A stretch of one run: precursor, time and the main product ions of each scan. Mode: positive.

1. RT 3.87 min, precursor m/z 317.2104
20-100%: 55.0548, 83.0494, 101.0599, 111.0442, 117.0700, 121.0649, 129.0547, 131.0857, 173.1327, 181.0861, 189.1639, 215.1434, 299.2004
5-20%: 105.0699, 147.0656, 163.0753, 169.1013, 183.1166

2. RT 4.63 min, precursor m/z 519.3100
20-100%: 148.0041, 395.2552, 447.2933, 519.3149
5-20%: 86.0966, 335.2369
0-5%: 70.0654, 81.0700, 104.0531, 150.0584, 209.1327, 317.2277, 353.2492, 446.9284, 448.2964, 453.0897, 484.2475, 502.2575

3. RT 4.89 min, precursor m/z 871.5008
20-100%: 407.1672, 409.1832, 427.1935, 445.2039, 463.2147
5-20%: 86.0966, 389.1567, 408.1765, 410.1863, 425.1782, 426.1868, 428.1972
0-5%: 70.0656, 72.0812, 84.0809, 355.2644, 405.1523, 462.2043

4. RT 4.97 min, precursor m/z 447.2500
20-100%: 411.2220, 429.2337, 447.2450
5-20%: 393.2111
0-5%: 88.0395, 88.0435, 133.1004, 174.9899, 176.9855, 203.0206, 205.0150, 394.2152, 408.1685, 410.1863, 411.1701, 412.2213, 428.1975, 430.2368

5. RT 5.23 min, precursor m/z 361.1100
20-100%: 211.0415, 223.0054, 229.0519, 241.0528, 361.1103
5-20%: 176.9845, 343.0994
0-5%: 55.9989, 67.0546, 158.9744, 165.0364, 189.0907, 209.0269, 227.0373, 241.0162, 247.0414, 255.1741, 315.1046

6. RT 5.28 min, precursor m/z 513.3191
20-100%: 513.3186
5-20%: 104.1071, 184.0746, 327.1923
0-5%: 86.0966, 187.1222, 190.2313, 263.8691

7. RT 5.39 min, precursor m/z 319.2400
20-100%: 319.2414
5-20%: 81.0702, 95.0859, 109.1015, 144.8513, 171.1174, 191.0488, 209.1327, 283.8760

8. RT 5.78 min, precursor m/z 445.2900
20-100%: 445.2930
5-20%: 425.1823
0-5%: 70.0653, 81.0700, 155.8791, 159.1171, 160.1677, 208.0470, 255.2650, 406.1557

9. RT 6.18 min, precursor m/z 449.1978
20-100%: 154.9419, 172.9526, 190.9631, 210.9682, 228.9789, 449.1983
5-20%: 136.9313, 246.9888, 313.2049, 393.1706, 431.1855
0-5%: 192.9572, 331.2162, 375.1613

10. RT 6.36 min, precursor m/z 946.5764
20-100%: 266.2844, 284.2949, 420.2874, 438.2979
5-20%: 86.0967
0-5%: 70.0656, 72.0813, 84.0809, 104.1075, 155.0103, 267.2882, 285.2980, 286.1486

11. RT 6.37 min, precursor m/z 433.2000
20-100%: 154.9419, 172.9526, 190.9632, 433.2039
5-20%: 136.9315, 145.0611, 210.9680, 228.9776, 415.1928
0-5%: 95.8670, 98.0276, 106.0497, 162.9496, 192.9582, 198.1144, 198.9691, 275.0876, 416.1956

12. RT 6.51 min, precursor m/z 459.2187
20-100%: 154.9420, 172.9526, 190.9630, 441.2076, 459.2186
5-20%: 136.9317, 210.9681, 212.9841, 228.9793
0-5%: 192.9577, 198.9686

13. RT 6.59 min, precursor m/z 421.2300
20-100%: 146.9820, 321.1442, 421.2338
5-20%: 97.8870, 98.9844, 104.1070, 221.0562, 238.1456, 261.1399, 279.1184

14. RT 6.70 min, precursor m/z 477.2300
20-100%: 154.9422, 172.9529, 190.9630, 210.9687, 228.9795, 477.2302
5-20%: 69.9005, 114.0536, 212.0842, 246.9914, 415.4005

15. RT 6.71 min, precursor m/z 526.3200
20-100%: 184.0737, 185.0773
5-20%: 86.0967, 125.0001, 186.0783, 341.3058
0-5%: 57.0705, 60.0813, 71.0859, 87.0999, 95.0859, 104.1072

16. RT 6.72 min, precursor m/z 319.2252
20-100%: 104.1072, 319.2246
5-20%: 184.0742
0-5%: 67.0546

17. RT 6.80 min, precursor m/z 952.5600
20-100%: 341.3063, 443.2526, 461.2651, 504.3072
5-20%: 120.9663, 195.0037, 462.2695, 471.2503, 505.3129
0-5%: 57.0403, 70.0656, 88.1171, 123.9538, 149.9476, 176.9918, 237.1211, 614.8778, 786.8273

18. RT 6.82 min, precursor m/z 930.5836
20-100%: 62.0605, 341.3056
5-20%: 155.0108, 310.3102, 342.3113, 464.3154, 482.3252
0-5%: 57.0704, 70.0658, 71.0860, 86.0963, 120.0818, 311.7853

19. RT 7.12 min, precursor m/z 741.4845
20-100%: 293.1793, 311.1894, 367.2172, 413.2214
5-20%: 140.0766, 156.8094, 220.8649, 329.1985
0-5%: 150.9805, 198.8969

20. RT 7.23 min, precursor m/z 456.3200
20-100%: 321.2765, 383.1674, 456.3217
5-20%: 165.0000, 169.0262, 322.2809
0-5%: 55.9349, 72.9375, 90.9476, 105.0699, 134.9897, 166.9789, 175.0216, 183.9814, 192.9955, 253.0674, 381.1511, 382.1731

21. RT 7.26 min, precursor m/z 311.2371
20-100%: 293.2267, 311.2354
5-20%: 67.0546, 69.0703, 81.0703, 83.0855, 93.0698, 95.0857, 109.1008, 121.1007, 131.0851, 135.1163, 159.0802, 171.1176, 211.1477, 213.1633, 227.1797, 237.1623

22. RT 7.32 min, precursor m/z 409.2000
20-100%: 333.1513, 335.1670
5-20%: 169.0262, 331.1355, 336.1701
0-5%: 67.0546, 81.0701, 95.0857, 112.9999, 146.9740, 237.0575, 255.0669, 283.1152, 334.1652, 351.1618, 353.1785, 409.2035

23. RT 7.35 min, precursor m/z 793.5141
20-100%: 319.1943, 337.2049, 393.2314
5-20%: 338.2104, 439.2368
0-5%: 320.1975, 355.2158, 394.2338

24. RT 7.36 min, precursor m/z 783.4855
20-100%: 319.1940, 337.2052, 393.2317
5-20%: 331.1721, 332.1745, 355.1713, 429.2138, 474.7806
0-5%: 55.0042, 169.8976, 320.1983, 404.2054, 655.1479, 774.0127

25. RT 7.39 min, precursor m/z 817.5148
20-100%: 343.1952, 417.2291
5-20%: 184.0740, 186.9682, 319.1948, 325.2119, 337.2048, 344.1975
0-5%: 257.3234, 276.2056, 322.6934, 361.2028, 369.0718, 407.7778

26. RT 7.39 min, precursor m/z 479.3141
20-100%: 479.3106
5-20%: 53.9951, 86.0967, 104.1068, 126.0225, 184.0737, 455.2816

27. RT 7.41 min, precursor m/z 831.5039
20-100%: 184.0743, 200.9838, 218.9935, 238.9995, 257.0104, 449.1999, 477.2291
5-20%: 86.0966, 172.9523, 182.9731, 233.8899, 239.8870, 491.0090, 651.5361

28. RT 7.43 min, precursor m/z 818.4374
20-100%: 325.2118
5-20%: 62.9822, 88.9976, 165.9315, 343.1953, 417.2309, 428.1614
0-5%: 140.8802, 186.9681, 206.0925, 293.2214, 326.2164, 344.1965

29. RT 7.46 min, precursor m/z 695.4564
20-100%: 341.1793
5-20%: 317.1796, 342.1832, 343.1960
0-5%: 149.9462, 184.0738, 187.8878, 225.1225, 327.8204, 337.2040, 479.7458, 591.4187

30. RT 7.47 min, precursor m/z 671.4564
20-100%: 317.1791, 319.1944, 337.2057
5-20%: 318.1826, 335.1904, 393.2331

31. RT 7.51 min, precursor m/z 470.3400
20-100%: 321.2766, 470.3373
0-5%: 213.0886, 322.2805

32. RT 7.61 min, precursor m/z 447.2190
20-100%: 98.9842, 155.0106, 183.0420, 186.9682
5-20%: 136.0758, 165.0550, 168.9579, 182.0814, 204.9780
0-5%: 69.0705, 97.1013, 104.1071, 134.9819, 184.0735, 313.2755, 433.2025

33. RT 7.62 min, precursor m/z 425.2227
20-100%: 186.9472
5-20%: 55.9349, 72.9375, 90.9479, 113.9766, 129.9715, 131.9872, 146.9742, 151.9767, 155.9868, 166.9853, 184.9515, 185.9981, 240.0815, 310.1596, 329.1784, 347.1887
0-5%: 226.0666

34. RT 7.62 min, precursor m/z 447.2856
20-100%: 98.9842, 155.0106, 183.0419
5-20%: 186.9677
0-5%: 95.0855, 136.0759, 165.0550, 168.9573, 204.9801

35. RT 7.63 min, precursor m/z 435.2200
20-100%: 113.0000, 152.9860, 169.0257, 196.9757, 361.1832
5-20%: 112.1008, 168.9806, 194.9800, 195.9843, 359.1673, 362.1852
0-5%: 82.0967

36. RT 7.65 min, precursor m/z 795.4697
20-100%: 240.9567, 242.9554, 268.9724, 280.9716, 286.9823, 300.9982, 313.2734
5-20%: 57.0703, 116.9847, 200.9460, 202.9401, 204.9410, 228.9407, 260.9668, 282.9883, 297.0031, 345.2106, 465.1964

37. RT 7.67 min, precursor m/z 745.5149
20-100%: 295.1950, 313.2050, 331.2149, 415.2384
5-20%: 59.0497, 84.0616, 149.0119, 369.2322, 387.2451, 621.1271, 698.1930

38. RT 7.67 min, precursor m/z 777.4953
20-100%: 168.9570, 186.9680, 204.9791, 433.2036, 447.2195
5-20%: 224.9835, 242.9923, 451.2145
0-5%: 59.0495, 128.1124, 149.8628, 164.0371, 175.7917, 331.3470, 390.1271, 604.5880, 637.3660, 637.8697

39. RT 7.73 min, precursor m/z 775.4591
20-100%: 168.9573, 186.9680, 204.9781, 224.9829, 242.9942, 433.2058, 447.2192
5-20%: 59.0497, 212.9843, 367.1960, 447.2798, 465.2270
0-5%: 164.0817, 224.9637, 448.2256, 451.2147, 745.2276, 767.3193

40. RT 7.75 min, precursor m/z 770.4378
20-100%: 88.9975, 301.2112, 404.1606, 770.4400
5-20%: 59.0495, 302.2127
0-5%: 62.9820, 140.1268, 153.9429, 162.9071, 422.1702, 448.1830, 743.7742

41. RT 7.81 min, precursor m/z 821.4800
20-100%: 242.9563, 268.9721, 280.9721, 286.9824, 300.9971
5-20%: 81.0701, 186.9315, 202.9405, 204.9409, 228.9408, 240.9559, 260.9674, 282.9863, 284.9666, 297.0040, 298.9832, 339.2896, 465.2000

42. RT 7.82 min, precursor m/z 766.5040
20-100%: 336.1747, 337.1814, 339.2897, 355.1925
5-20%: 238.0649, 252.0810, 256.0770, 334.1599, 335.1667, 354.1879, 410.2120
0-5%: 67.0545, 90.9478, 95.0854, 133.9663, 151.9767, 184.0732, 411.2167

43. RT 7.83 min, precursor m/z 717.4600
20-100%: 169.0161, 174.9905, 185.0110, 189.0054, 203.0217, 211.0268, 223.0269, 225.0416, 229.0373, 249.0419, 263.0577, 265.0732, 359.1672, 360.1711, 361.1679
5-20%: 140.9846, 183.0319, 201.0061

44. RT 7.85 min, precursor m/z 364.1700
20-100%: 132.9958, 142.9801, 156.9959, 159.0111, 168.9957, 171.0114, 172.9906, 176.9855, 185.0271, 187.0067, 191.0010, 203.0013, 205.0166, 213.0223, 225.0215, 227.0376, 231.0328, 364.1655

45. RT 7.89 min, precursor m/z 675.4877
20-100%: 319.1946, 321.2103, 337.2050, 339.2208
5-20%: 395.2479
0-5%: 59.0495, 108.0699, 186.8006, 229.8903, 320.1996, 338.2082, 340.2229, 357.2324, 588.1019, 669.9279

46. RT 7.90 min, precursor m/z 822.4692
20-100%: 88.9974, 327.2273, 430.1765
5-20%: 62.9822, 242.9569, 268.9726, 286.9833, 300.9985, 328.2319, 448.1872, 822.4710
0-5%: 59.0497, 116.9924, 228.9398, 280.9724, 288.9789, 297.0041, 339.2915

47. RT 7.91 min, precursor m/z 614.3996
20-100%: 334.1593
5-20%: 55.9349, 238.0663, 275.0748, 277.0894, 278.0959, 295.0997, 332.1431, 334.1953, 335.1635
0-5%: 90.9479, 129.9713, 151.9763, 154.0067, 161.9616, 184.0724, 289.0893, 291.1069

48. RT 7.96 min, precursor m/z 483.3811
20-100%: 85.0286, 483.3782
5-20%: 62.9823, 70.9821, 172.0528, 187.0377, 321.2083, 341.3053, 465.7511

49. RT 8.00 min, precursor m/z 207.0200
20-100%: 115.9642, 133.9748
5-20%: 116.9723, 165.9915, 184.0018
0-5%: 148.0872, 156.9909, 165.1137

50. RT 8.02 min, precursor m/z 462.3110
20-100%: 299.2338, 462.3115
5-20%: 148.9975, 191.9430, 326.0999, 326.3299
0-5%: 58.0270, 83.0691

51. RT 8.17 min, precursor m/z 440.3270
20-100%: 440.3266
5-20%: 158.0340, 305.2822
0-5%: 52.9463, 57.0703, 97.1116, 108.0636, 112.9994, 339.6534

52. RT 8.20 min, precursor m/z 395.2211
20-100%: 116.9722, 116.9846, 131.0001, 145.0157, 158.9953, 173.0110, 174.9902, 177.0058, 181.0529, 185.0106, 189.0058, 191.0215, 195.0673, 199.0264, 203.0214, 313.1667, 331.1784, 349.1875

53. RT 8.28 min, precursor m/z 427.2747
20-100%: 325.2426, 381.2688
5-20%: 108.0527, 117.0471, 131.0723, 165.0907, 265.2638, 333.9665, 421.2370

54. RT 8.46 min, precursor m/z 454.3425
20-100%: 454.3424
5-20%: 172.0499, 305.2816
0-5%: 93.0225, 210.0602, 213.0895

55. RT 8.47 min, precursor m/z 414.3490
20-100%: 151.0757, 191.1070, 414.3494
5-20%: 150.0673, 177.0912, 205.1232
0-5%: 69.0703, 81.0702, 83.0860, 95.0856, 109.1016, 152.0817, 165.0914, 175.0745, 189.0912, 192.1117

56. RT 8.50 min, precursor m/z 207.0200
20-100%: 115.9643, 133.9749
5-20%: 165.9913, 184.0018
0-5%: 113.9638, 116.9724, 142.9755, 156.9913, 165.1145

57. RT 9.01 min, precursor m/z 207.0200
20-100%: 115.9643, 133.9749
5-20%: 116.9725, 165.9913, 184.0019
0-5%: 113.9639, 148.0870, 156.9911, 165.1140, 166.0977

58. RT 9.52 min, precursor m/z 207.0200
20-100%: 115.9642, 133.9749
5-20%: 116.9725, 165.1143, 165.9915, 184.0019
0-5%: 124.0869, 142.9752, 148.0871, 156.9911, 166.0981

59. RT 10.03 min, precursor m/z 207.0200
20-100%: 115.9643, 133.9751
5-20%: 165.1135, 184.0016
0-5%: 101.9193, 124.0876, 131.1549, 148.0876

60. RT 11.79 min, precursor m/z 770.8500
20-100%: 90.9768, 158.9648, 226.9520
5-20%: 362.9267
0-5%: 89.9115

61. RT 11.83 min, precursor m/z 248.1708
20-100%: 124.0871, 244.8891
5-20%: 57.9353, 125.0907, 182.8886, 199.8906, 204.8721, 217.9021, 225.8815, 226.8780, 243.8923
0-5%: 148.0876, 197.8758, 198.8956, 200.8997, 222.8837

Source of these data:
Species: Mus musculus
Instrument: Q Exactive
Sample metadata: method: reverse phase C18, positive ESI, Q Exactive; extract: methanol-water (1:1); material: jejunum
Project: ABX 3D Mouse Plates 1-16
MassIVE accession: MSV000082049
